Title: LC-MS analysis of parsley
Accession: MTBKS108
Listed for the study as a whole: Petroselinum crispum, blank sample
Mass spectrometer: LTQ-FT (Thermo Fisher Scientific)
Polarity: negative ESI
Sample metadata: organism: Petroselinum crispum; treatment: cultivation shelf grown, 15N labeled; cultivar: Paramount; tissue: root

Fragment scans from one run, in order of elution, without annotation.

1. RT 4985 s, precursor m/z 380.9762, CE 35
strong (>30%): 118.958 168.894 231.073 302.235
medium (5-30%): 280.984 312.136 321.292 362.286 363.376 366.340

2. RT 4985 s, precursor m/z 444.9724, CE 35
strong (>30%): 381.047

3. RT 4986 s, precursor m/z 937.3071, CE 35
strong (>30%): 503.251 625.242 799.305 800.324 817.199 818.183
medium (5-30%): 313.200 504.275 626.324 745.272

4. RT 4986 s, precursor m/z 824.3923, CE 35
strong (>30%): 274.189 308.189 549.588 760.089 805.722 806.405
medium (5-30%): 299.216 735.549 778.315 788.486

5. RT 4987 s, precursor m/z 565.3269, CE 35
strong (>30%): 505.348 506.337

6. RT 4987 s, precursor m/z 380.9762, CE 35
strong (>30%): 118.962 169.012 231.073 302.361
medium (5-30%): 181.049 281.243 331.229 337.322 362.123 363.305

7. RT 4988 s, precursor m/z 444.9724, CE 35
strong (>30%): 381.060

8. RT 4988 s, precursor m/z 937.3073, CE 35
strong (>30%): 799.250 800.307 817.150
medium (5-30%): 313.163 503.343 625.174 626.280 818.192
weak (<5%): 504.401 607.275

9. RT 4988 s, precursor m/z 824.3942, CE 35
strong (>30%): 274.310 308.093 761.663 762.473 780.074 806.437
medium (5-30%): 623.367 728.658 778.594 788.575

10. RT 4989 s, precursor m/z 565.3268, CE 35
strong (>30%): 505.380 506.345

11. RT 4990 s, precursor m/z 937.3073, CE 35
strong (>30%): 799.229 800.271
medium (5-30%): 503.322 625.203 817.129 818.095
weak (<5%): 504.394 626.121

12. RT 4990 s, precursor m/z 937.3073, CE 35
strong (>30%): 800.282 801.336
medium (5-30%): 503.444 504.247 626.054 627.290 799.071 817.235 818.244 819.315

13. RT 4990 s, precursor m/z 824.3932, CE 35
strong (>30%): 256.133 505.299 515.754 607.449 704.307 735.783 777.844 780.651 806.649 815.149

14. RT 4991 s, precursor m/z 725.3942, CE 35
strong (>30%): 679.356
medium (5-30%): 325.268 526.209 553.088 681.186
weak (<5%): 397.263 419.704 603.711 707.557

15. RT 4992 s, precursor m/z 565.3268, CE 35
strong (>30%): 505.377 506.332

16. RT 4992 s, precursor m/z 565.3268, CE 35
strong (>30%): 506.539 507.389
medium (5-30%): 505.354

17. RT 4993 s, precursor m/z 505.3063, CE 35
strong (>30%): 279.266

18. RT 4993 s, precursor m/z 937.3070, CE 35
strong (>30%): 800.234 801.342
medium (5-30%): 799.405
weak (<5%): 818.140 819.287

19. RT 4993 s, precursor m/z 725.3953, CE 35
strong (>30%): 679.372
medium (5-30%): 367.318 397.413 531.400 553.227 677.294 681.524 689.502 707.356
weak (<5%): 381.044

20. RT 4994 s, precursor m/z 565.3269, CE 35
strong (>30%): 506.379 507.441
medium (5-30%): 505.322

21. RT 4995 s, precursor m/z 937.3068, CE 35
strong (>30%): 800.290 801.221
medium (5-30%): 799.385
weak (<5%): 818.251

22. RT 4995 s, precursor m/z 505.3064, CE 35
strong (>30%): 279.239

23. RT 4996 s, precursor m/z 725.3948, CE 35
strong (>30%): 679.324
medium (5-30%): 255.301 397.314 469.117 617.227 621.315 707.418 708.421
weak (<5%): 309.316 681.570

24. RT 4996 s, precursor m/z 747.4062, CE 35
strong (>30%): 281.203 417.505 463.420 627.139 673.066 700.761
medium (5-30%): 428.466 491.505 704.597 729.636

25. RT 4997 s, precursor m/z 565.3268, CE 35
strong (>30%): 506.499 507.447
medium (5-30%): 505.267

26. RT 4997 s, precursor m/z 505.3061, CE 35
strong (>30%): 279.291

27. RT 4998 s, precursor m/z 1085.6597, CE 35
strong (>30%): 755.381 833.770 923.633 934.716 968.920 987.874 989.671 990.293
medium (5-30%): 825.397 1053.793

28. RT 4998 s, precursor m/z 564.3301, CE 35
strong (>30%): 269.088 270.113 504.483
medium (5-30%): 406.061 431.304 432.315 444.120 518.109 520.255 546.404

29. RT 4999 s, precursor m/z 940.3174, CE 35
strong (>30%): 801.327 802.270
medium (5-30%): 515.555 770.008 800.607 860.496 896.711
weak (<5%): 414.329 664.690 865.943

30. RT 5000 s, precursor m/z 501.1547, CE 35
strong (>30%): 381.148

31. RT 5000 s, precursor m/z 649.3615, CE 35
strong (>30%): 505.345 565.253 605.264
medium (5-30%): 290.207 380.880 521.426 631.331
weak (<5%): 390.242 602.867 612.873

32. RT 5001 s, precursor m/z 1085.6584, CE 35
strong (>30%): 883.298 989.210 990.126 1017.772
medium (5-30%): 563.446 607.561 747.196 760.348 826.632 935.547

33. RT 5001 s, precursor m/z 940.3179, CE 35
strong (>30%): 801.253 802.403
medium (5-30%): 800.515 911.834
weak (<5%): 658.925 681.363 922.504

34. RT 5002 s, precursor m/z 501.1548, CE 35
strong (>30%): 381.113

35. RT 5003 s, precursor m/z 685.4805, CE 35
strong (>30%): 255.235 423.449 667.366
medium (5-30%): 282.990 417.505 473.544 571.414 639.076 641.707 668.544

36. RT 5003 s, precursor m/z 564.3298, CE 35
strong (>30%): 269.231 270.171 504.369
medium (5-30%): 414.158 432.052 445.342 468.254 527.862
weak (<5%): 279.273 312.203

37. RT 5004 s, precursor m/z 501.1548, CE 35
strong (>30%): 381.131 382.261

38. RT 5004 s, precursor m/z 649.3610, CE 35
strong (>30%): 505.462 605.275
medium (5-30%): 279.191 533.385 565.342 631.179
weak (<5%): 335.306 506.287 521.466 632.179

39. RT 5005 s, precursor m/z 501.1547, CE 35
strong (>30%): 381.153

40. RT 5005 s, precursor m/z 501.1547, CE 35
strong (>30%): 381.170 382.128

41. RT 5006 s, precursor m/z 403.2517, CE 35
strong (>30%): 339.371 357.271
medium (5-30%): 375.212 385.376 387.460
weak (<5%): 209.229

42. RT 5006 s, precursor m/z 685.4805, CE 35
strong (>30%): 279.263
medium (5-30%): 423.282
weak (<5%): 571.077 617.557 625.546 667.552

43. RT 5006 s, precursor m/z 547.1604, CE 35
strong (>30%): 243.761 245.082 349.324 465.291 487.465 501.673 502.343 503.174 511.372 529.521

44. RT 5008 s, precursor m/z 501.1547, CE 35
strong (>30%): 381.144 382.137

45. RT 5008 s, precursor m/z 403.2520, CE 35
strong (>30%): 339.249 357.144
medium (5-30%): 359.351
weak (<5%): 209.163 384.770 387.337

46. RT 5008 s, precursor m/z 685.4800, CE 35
strong (>30%): 279.243
medium (5-30%): 255.240 423.491 514.764
weak (<5%): 447.120 556.017 581.948 639.327 653.358

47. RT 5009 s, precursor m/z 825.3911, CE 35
strong (>30%): 779.686 807.457
medium (5-30%): 309.097 577.480 728.635 737.675 764.192 781.563 785.778 788.628

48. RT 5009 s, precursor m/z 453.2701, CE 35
strong (>30%): 407.381
weak (<5%): 435.120

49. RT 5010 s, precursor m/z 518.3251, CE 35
strong (>30%): 279.228
weak (<5%): 482.263

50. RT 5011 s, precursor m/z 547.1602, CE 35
strong (>30%): 474.751 485.448 501.470 509.224 529.252
medium (5-30%): 204.058 427.183 490.249 490.950 503.921

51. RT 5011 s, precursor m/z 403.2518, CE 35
strong (>30%): 339.287 357.234 385.355
medium (5-30%): 299.109 359.247 387.469
weak (<5%): 159.128

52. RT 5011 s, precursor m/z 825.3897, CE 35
strong (>30%): 309.153 415.432 494.448 727.535 807.056
medium (5-30%): 747.678 779.399 780.501 789.565 799.598

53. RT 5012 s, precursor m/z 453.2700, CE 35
strong (>30%): 407.360
medium (5-30%): 434.955

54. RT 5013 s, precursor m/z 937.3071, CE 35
strong (>30%): 799.281
medium (5-30%): 867.769
weak (<5%): 487.393 798.613

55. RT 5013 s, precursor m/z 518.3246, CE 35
strong (>30%): 279.351
weak (<5%): 482.267

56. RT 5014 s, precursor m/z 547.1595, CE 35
strong (>30%): 343.149 347.377 375.211 391.324 399.418 404.998 459.309 487.431 501.763 529.014

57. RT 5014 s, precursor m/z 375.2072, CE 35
strong (>30%): 329.303 357.335
medium (5-30%): 269.265 289.243 331.304 343.383 358.361
weak (<5%): 271.336 347.412

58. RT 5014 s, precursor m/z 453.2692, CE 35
strong (>30%): 407.363
medium (5-30%): 435.057

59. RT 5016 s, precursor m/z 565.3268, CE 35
strong (>30%): 505.325

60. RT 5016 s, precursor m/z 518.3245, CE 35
strong (>30%): 279.288
weak (<5%): 482.265
